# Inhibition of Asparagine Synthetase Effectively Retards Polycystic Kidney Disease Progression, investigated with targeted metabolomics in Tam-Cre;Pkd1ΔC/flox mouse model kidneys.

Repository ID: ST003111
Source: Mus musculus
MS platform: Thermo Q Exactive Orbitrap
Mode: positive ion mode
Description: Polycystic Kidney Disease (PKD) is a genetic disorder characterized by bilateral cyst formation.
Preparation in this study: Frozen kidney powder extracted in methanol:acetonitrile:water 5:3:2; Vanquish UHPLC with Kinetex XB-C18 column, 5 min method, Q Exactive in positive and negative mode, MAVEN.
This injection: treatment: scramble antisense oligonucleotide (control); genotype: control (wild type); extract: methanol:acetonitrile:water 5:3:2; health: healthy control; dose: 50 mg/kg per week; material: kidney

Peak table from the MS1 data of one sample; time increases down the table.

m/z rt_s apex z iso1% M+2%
154.967 228 1.5e6 - - -
125.986 228 1.3e6 - - -
108.023 228 1.1e6 - - -
704.579 228 9.2e5 1 21 -
99.011 228 7.7e5 - - -
163.984 228 6.5e5 - - -
121.023 228 6.3e5 - - -
267.125 228 3.9e5 - - -
94.547 228 3.3e5 - - -
113.020 228 3.0e5 - - -
161.995 228 2.7e5 - - -
397.725 228 2.6e5 - - -
160.984 228 2.6e5 - - -
504.345 228 2.1e5 - - -
524.371 228 2.0e5 - - -
105.016 228 1.8e6 - - -
343.286 228 1.4e6 2 40 -
137.037 228 1.2e6 - - -
105.520 228 1.1e6 - - -
168.999 228 1.0e6 - - -
172.977 228 7.7e5 - - -
165.983 228 7.5e5 - - -
196.994 228 7.3e5 - - -
117.024 228 7.0e5 - - -
117.027 228 6.4e5 - - -
150.996 228 6.0e5 - - -
150.988 228 4.9e5 - - -
118.017 228 4.8e5 - - -
115.527 228 4.5e5 - - -
96.515 228 4.4e5 - - -
139.041 228 4.2e5 - - -
124.978 228 3.0e5 - - -
431.766 228 2.9e5 - - -
193.999 228 2.7e5 - - -
426.258 228 2.6e5 - - -
128.970 228 2.5e5 - - -
416.274 228 2.2e5 - - -
122.547 228 1.5e6 - - -
436.766 228 1.0e6 - - -
415.763 228 9.4e5 - - -
117.026 228 7.4e5 - - -
161.494 228 7.3e5 - - -
411.758 228 7.3e5 2 55 -
96.011 228 6.1e5 - - -
438.298 228 5.7e5 - - -
379.250 228 3.9e5 - - -
393.740 228 3.8e5 - - -
83.536 228 3.7e5 - - -
169.006 228 3.5e5 - - -
409.725 228 3.2e5 - - -
143.997 228 3.1e5 - - -
398.764 228 2.9e5 - - -
131.033 228 2.9e5 - - -
421.772 228 2.4e5 - - -
433.298 228 2.4e5 - - -
484.220 228 2.2e5 - - -
272.902 228 2.1e5 - - -
407.250 229 1.4e6 - - -
178.991 229 1.4e6 - - -
131.035 229 8.4e5 - - -
181.996 229 7.0e5 - - -
127.972 229 6.0e5 - - -
496.724 229 4.4e5 - - -
479.713 229 4.0e5 - - -
410.762 229 3.3e5 - - -
421.257 229 3.0e5 - - -
480.721 229 2.9e5 - - -
155.975 229 2.6e5 - - -
152.489 229 2.5e5 - - -
123.049 229 1.9e5 - - -
344.289 229 1.7e5 - - -
137.988 229 6.1e5 - - -
125.964 229 5.5e5 - - -
191.001 229 5.1e5 - - -
422.761 229 4.9e5 - - -
415.772 229 4.5e5 - - -
193.504 229 4.5e5 - - -
166.991 229 4.0e5 - - -
172.991 229 3.3e5 - - -
259.620 229 2.9e5 - - -
610.371 229 2.7e5 - - -
359.167 229 2.2e5 - - -
434.266 229 2.2e5 - - -
301.631 229 1.9e5 - - -
310.162 229 1.7e5 - - -
420.277 229 1.6e5 - - -
300.633 229 5.3e5 - - -
464.314 229 4.0e5 - - -
566.381 229 3.0e5 - - -
122.964 229 2.6e5 - - -
291.647 229 2.4e5 - - -
117.028 230 7.0e5 - - -
102.536 230 5.9e5 - - -
352.291 230 4.9e5 - - -
288.633 230 4.6e5 2 38 -
138.480 230 2.7e5 - - -
405.750 230 2.6e5 - - -
104.030 230 1.9e5 - - -
87.510 230 1.9e5 - - -
271.227 230 1.8e5 - - -
91.028 230 1.7e5 - - -
766.538 230 1.5e5 - - -
99.015 230 1.4e5 - - -
144.066 230 1.1e5 - - -
274.625 230 4.2e5 - - -
494.324 230 3.6e5 - - -
129.524 230 2.7e5 - - -
202.509 231 2.6e5 - - -
415.171 231 1.6e5 - - -
74.060 231 2.2e5 - - -
70.013 231 1.7e5 - - -
409.725 231 1.3e5 - - -
206.020 231 2.0e5 - - -
269.211 231 1.4e5 - - -
425.261 231 1.3e5 - - -
154.993 232 3.8e5 - - -
131.023 232 2.9e5 - - -
330.163 232 1.1e5 - - -
115.964 232 1.5e6 - - -
110.542 232 3.7e5 - - -
113.518 232 2.0e5 - - -
441.189 232 1.7e5 - - -
291.885 232 1.2e5 - - -
201.976 232 3.1e5 - - -
119.515 232 2.4e5 - - -
72.937 232 1.6e5 - - -
93.004 232 1.1e5 - - -
119.517 232 1.0e5 - - -
105.520 233 8.5e5 - - -
524.371 233 2.3e5 - - -
656.154 233 1.3e5 - - -
496.340 233 9.1e4 - - -
170.961 233 3.5e5 - - -
310.162 233 2.6e5 - - -
199.029 233 2.3e5 - - -
318.887 233 1.2e6 - - -
98.014 233 1.0e6 - - -
213.983 233 6.2e5 - - -
277.860 233 3.2e5 - - -
113.029 233 3.2e5 - - -
295.871 233 2.3e5 - - -
133.927 233 2.2e5 - - -
308.858 233 2.1e5 - - -
316.891 233 1.7e5 - - -
176.952 233 1.4e5 - - -
190.967 233 1.1e5 - - -
320.883 234 3.6e5 - - -
215.980 234 2.0e5 - - -
133.975 234 1.9e5 - - -
110.031 234 1.7e5 - - -
149.940 234 2.3e5 - - -
206.020 234 1.9e5 - - -
131.930 234 6.2e5 - - -
85.076 234 5.0e5 - - -
270.106 234 1.7e5 - - -
106.022 234 1.2e5 - - -
158.949 234 1.1e5 - - -
110.034 234 1.1e5 - - -
199.975 234 9.5e5 - - -
119.029 234 8.0e5 - - -
149.988 234 7.5e5 - - -
241.884 234 6.8e5 - - -
201.976 234 4.2e5 - - -
299.913 234 2.9e5 - - -
154.986 234 2.9e5 - - -
203.971 234 2.1e5 - - -
78.999 234 2.0e5 - - -
72.937 234 1.9e5 - - -
100.932 234 1.9e5 - - -
69.495 234 1.6e5 - - -
177.980 234 1.6e5 - - -
405.239 234 1.4e5 - - -
131.521 234 1.3e5 - - -
303.884 234 1.3e5 - - -
259.894 235 5.0e5 - - -
107.518 235 3.3e5 - - -
280.915 235 3.3e5 - - -
301.886 235 2.9e5 - - -
113.029 235 2.2e5 - - -
173.960 235 2.2e5 - - -
114.961 235 1.2e5 - - -
153.998 235 1.2e5 - - -
184.990 235 1.1e5 - - -
183.021 235 5.9e5 - - -
67.996 235 2.4e5 - - -
118.029 235 2.3e5 - - -
174.957 235 1.3e5 - - -
123.964 235 1.1e5 - - -
98.014 235 1.1e6 - - -
255.232 235 1.8e5 - - -
182.988 235 6.5e5 - - -
125.536 235 3.6e5 - - -
121.065 235 1.8e5 - - -
130.979 235 1.5e5 - - -
117.028 236 6.3e5 - - -
182.991 236 3.6e5 - - -
272.914 236 1.8e5 - - -
119.517 236 1.8e5 - - -
328.909 236 1.3e5 - - -
405.824 236 1.2e5 - - -
